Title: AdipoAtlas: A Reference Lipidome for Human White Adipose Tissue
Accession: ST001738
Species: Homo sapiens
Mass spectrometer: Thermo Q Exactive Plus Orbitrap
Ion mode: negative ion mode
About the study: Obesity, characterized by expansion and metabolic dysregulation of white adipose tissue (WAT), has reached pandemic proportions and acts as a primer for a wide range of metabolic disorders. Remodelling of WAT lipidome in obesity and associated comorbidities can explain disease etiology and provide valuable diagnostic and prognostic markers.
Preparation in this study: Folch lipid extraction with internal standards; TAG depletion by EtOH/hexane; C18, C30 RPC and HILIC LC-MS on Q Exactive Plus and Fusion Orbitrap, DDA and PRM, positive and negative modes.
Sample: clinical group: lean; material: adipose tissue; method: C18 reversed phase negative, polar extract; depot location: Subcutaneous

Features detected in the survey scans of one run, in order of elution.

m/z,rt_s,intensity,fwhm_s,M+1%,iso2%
288.936,543,1.1e5,27,-,-
438.874,543,4.1e4,77,-,-
380.863,543,3.7e4,81,-,-
148.949,545,5.9e4,79,-,-
474.379,546,1.2e5,9,26,-
164.927,547,2.9e5,434,-,-
516.442,547,1.4e5,10,37,-
329.248,548,1.2e5,9,33,-
419.180,549,1.3e5,9,-,-
119.947,550,9.1e4,208,-,-
217.865,550,3.7e4,74,-,-
134.865,551,9.3e5,15,-,-
299.259,551,5.3e4,10,24,-
420.183,551,4.5e4,8,-,-
368.889,551,1.9e5,77,-,-
313.238,553,5.4e4,10,-,-
539.101,554,4.7e4,9,-,-
305.248,554,6.3e4,9,-,-
468.896,555,7.1e4,82,-,-
228.902,555,4.4e4,79,-,-
508.876,557,1.9e5,74,-,-
424.911,557,7.7e4,76,-,-
509.190,558,5.5e4,9,-,-
284.924,558,4.6e4,77,-,-
469.912,558,4.0e4,60,-,-
666.841,558,4.0e4,57,-,-
310.931,558,7.6e5,67,-,-
452.922,558,3.4e5,78,10,-
582.880,558,2.5e5,73,13,-
288.936,558,1.1e5,49,-,-
644.851,558,9.0e4,65,-,-
430.928,558,8.4e4,77,-,-
578.868,558,6.4e4,67,-,-
515.896,558,3.9e4,71,-,-
628.873,558,3.7e4,62,-,-
646.856,558,3.5e4,56,-,-
576.863,559,1.5e5,73,-,-
588.897,559,1.3e5,75,-,-
650.868,559,1.3e5,65,-,-
191.946,559,1.2e5,433,-,-
166.924,559,1.0e5,416,-,-
656.885,559,6.2e4,65,-,-
588.837,559,4.7e4,63,-,-
604.871,559,4.5e4,61,-,-
561.252,559,4.0e4,9,-,-
470.365,559,8.4e4,9,29,-
492.898,559,6.6e4,74,-,-
718.855,559,6.4e4,53,-,-
712.838,559,5.5e4,38,-,-
536.884,559,5.4e4,78,-,-
592.837,559,3.5e4,17,-,-
542.327,559,3.4e4,10,-,-
400.909,560,6.4e4,73,-,-
443.348,561,7.1e4,9,27,-
786.842,561,3.9e4,38,-,-
418.336,562,5.7e4,8,-,-
395.908,562,5.6e4,75,-,-
444.890,562,4.5e4,77,-,-
356.887,562,3.5e4,72,-,-
498.915,563,6.0e4,74,-,-
598.854,563,6.0e4,75,-,-
134.865,563,1.1e6,13,-,-
462.879,564,6.9e4,78,-,-
356.924,564,6.5e4,77,-,-
409.293,564,5.1e4,10,-,-
724.872,564,3.4e4,31,-,-
341.306,564,3.2e5,10,26,-
333.938,564,7.4e4,79,-,-
374.906,565,1.5e5,82,-,-
136.863,565,6.2e5,425,-,-
405.268,565,1.6e5,9,24,-
530.867,565,7.7e4,74,-,-
560.886,566,6.0e4,66,-,-
656.824,567,3.5e4,35,-,-
158.977,567,7.7e5,6,-,-
228.963,567,7.3e4,80,-,-
134.865,568,9.3e5,3,-,-
552.367,569,4.0e4,15,-,-
304.914,570,2.5e5,82,-,-
259.933,570,5.7e4,80,-,-
134.865,570,9.0e5,3,-,-
294.953,570,2.4e5,79,-,-
363.941,570,3.6e4,76,-,-
378.918,571,8.5e5,79,-,-
514.893,571,3.8e5,75,-,-
464.314,571,8.1e4,12,-,-
572.851,571,7.6e4,74,-,-
225.897,571,5.4e4,33,-,-
506.861,571,3.6e4,29,-,-
401.925,571,4.7e4,77,-,-
327.921,571,4.4e4,77,-,-
215.868,572,5.9e4,73,-,-
498.847,572,3.8e4,62,-,-
780.825,572,3.4e4,34,-,-
362.941,573,2.8e5,77,-,-
311.934,573,5.3e4,80,-,-
216.937,573,6.2e4,78,-,-
402.885,573,5.3e4,76,-,-
296.890,574,6.1e4,79,-,-
463.895,574,3.7e4,65,-,-
300.902,574,1.5e5,82,-,-
308.916,574,9.8e4,89,-,-
447.909,574,5.3e4,68,-,-
364.938,574,4.5e4,76,-,-
376.903,575,5.4e4,77,-,-
640.838,575,4.4e4,66,-,-
446.905,576,4.7e5,78,-,-
451.343,576,2.4e5,10,29,-
440.888,576,2.0e5,77,-,-
134.865,576,1.0e6,11,-,-
316.947,576,9.6e5,193,7,-
442.893,576,1.3e5,77,-,-
504.864,576,1.1e5,75,-,-
352.912,576,6.1e4,73,-,-
520.849,576,6.0e4,75,-,-
234.911,576,5.4e4,84,-,-
566.902,576,4.2e4,75,-,-
510.881,577,9.4e4,76,-,-
358.861,577,3.4e4,75,-,-
157.012,577,8.2e4,292,-,-
379.921,577,6.3e4,78,-,-
146.966,578,1.3e5,205,-,-
296.951,578,3.9e4,75,-,-
306.919,579,2.8e5,90,-,-
232.914,579,1.5e5,388,-,-
436.877,579,1.1e5,77,-,-
256.955,579,9.5e4,34,-,-
227.967,579,6.2e4,78,-,-
302.899,580,5.0e4,84,-,-
197.963,580,6.7e4,84,-,-
172.958,580,5.2e4,8,-,-
238.931,581,2.6e5,202,-,-
265.950,581,4.6e4,84,-,-
180.973,582,5.1e5,384,-,-
520.910,582,2.3e5,76,-,-
240.928,582,8.9e4,85,-,-
370.886,582,6.9e4,75,-,-
559.204,582,5.3e4,10,35,-
134.866,584,4.0e5,6,-,-
305.248,585,5.5e4,11,-,-
134.865,586,9.8e5,11,-,-
298.887,586,4.0e4,79,-,-
167.836,587,6.1e4,34,-,-
372.312,589,4.9e4,9,-,-
611.278,589,1.1e5,11,-,-
741.236,589,3.4e4,9,-,-
543.291,590,2.0e5,10,28,-
533.262,590,4.8e4,9,-,-
605.262,590,3.9e4,10,-,-
747.253,590,3.6e4,9,-,-
673.249,590,4.1e4,9,38,-
407.316,591,7.3e5,10,27,-
475.304,591,2.3e5,10,26,-
612.282,591,3.8e4,9,-,-
332.267,591,3.6e4,10,-,-
139.040,591,6.1e4,10,-,-
679.266,591,5.9e4,10,37,-
134.865,593,1.0e6,4,-,-
331.264,593,1.4e5,11,-,-
489.232,593,3.7e4,10,30,-
421.245,594,3.6e5,9,21,10
519.143,594,1.3e5,11,22,77
239.949,594,4.6e4,37,-,-
651.123,597,3.6e4,9,-,-
499.364,598,4.0e4,11,40,-
186.929,599,2.3e5,338,-,-
384.160,599,1.2e5,10,15,-
323.220,600,5.7e4,8,-,-
355.158,600,6.5e4,8,-,-
417.207,600,5.6e4,8,-,-
657.140,600,5.6e4,9,26,-
467.337,600,4.7e4,8,29,-
573.175,600,4.3e4,9,29,-
583.136,600,3.6e4,8,-,-
505.188,600,3.6e4,10,-,-
256.874,600,3.5e4,36,-,-
589.153,601,1.0e5,9,-,-
389.212,601,8.0e4,7,24,39
594.395,601,6.2e4,7,37,-
725.127,601,3.7e4,10,37,-
521.165,601,1.0e5,8,24,-
369.213,601,4.4e4,8,-,-
437.200,602,7.0e4,9,33,-
374.132,602,4.3e4,9,-,-
437.239,602,1.2e5,11,25,-
453.178,602,8.6e4,9,23,-
385.190,602,8.6e4,8,24,-
256.236,603,8.2e4,12,-,-
313.078,603,5.9e4,9,-,-
100.933,604,6.2e5,32,-,-
255.233,605,4.5e5,14,-,-
226.918,605,4.1e4,469,-,-
620.410,605,3.6e4,5,-,-
604.378,606,5.3e4,13,-,-
184.007,607,2.6e5,2,-,-
186.929,607,2.1e5,10,-,-
189.008,607,6.2e4,64,-,-
532.421,607,5.0e4,9,48,-
602.372,607,7.8e5,12,-,-
556.382,607,4.6e5,11,36,-
